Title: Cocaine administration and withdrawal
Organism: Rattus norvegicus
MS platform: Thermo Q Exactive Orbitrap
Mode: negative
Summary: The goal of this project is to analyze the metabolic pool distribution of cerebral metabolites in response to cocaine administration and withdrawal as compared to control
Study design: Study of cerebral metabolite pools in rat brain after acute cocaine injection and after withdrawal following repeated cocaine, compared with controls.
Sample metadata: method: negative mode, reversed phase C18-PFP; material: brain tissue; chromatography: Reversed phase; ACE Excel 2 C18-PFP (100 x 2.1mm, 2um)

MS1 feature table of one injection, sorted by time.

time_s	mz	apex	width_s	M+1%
347	935.3	1.1e4	3	67
347	986.0	9.6e3	3	-
347	502.4	8.3e3	8	-
347	677.9	8.2e3	2	-
347	817.2	8.2e3	3	-
347	720.7	8.2e3	7	-
347	841.1	7.8e3	4	-
347	666.1	7.8e3	3	-
347	934.2	7.8e3	4	-
347	907.0	7.7e3	3	-
347	493.5	7.4e3	5	-
348	905.2	2.2e4	6	-
348	239.2	1.9e4	2	-
348	932.0	1.5e4	6	-
348	405.4	1.3e4	3	-
348	652.3	1.1e4	2	-
348	897.9	1.1e4	9	-
348	868.0	1.0e4	4	-
348	852.8	9.5e3	3	-
348	989.9	9.0e3	9	-
348	529.1	8.6e3	2	-
348	814.8	8.5e3	7	-
348	243.1	8.0e3	4	-
348	980.0	7.9e3	6	-
348	917.3	1.9e4	10	-
348	955.5	1.1e4	2	64
348	441.3	1.1e4	2	-
348	865.4	1.1e4	3	-
348	931.3	1.1e4	4	-
348	855.2	1.0e4	6	-
348	948.2	9.5e3	3	-
348	679.9	8.9e3	3	-
348	961.6	8.4e3	8	-
348	698.4	7.8e3	7	-
348	523.5	7.8e3	3	-
348	612.5	7.5e3	4	-
348	841.9	7.3e3	11	-
348	895.0	6.9e3	4	-
349	459.4	4.0e4	4	44
349	889.6	1.3e4	4	-
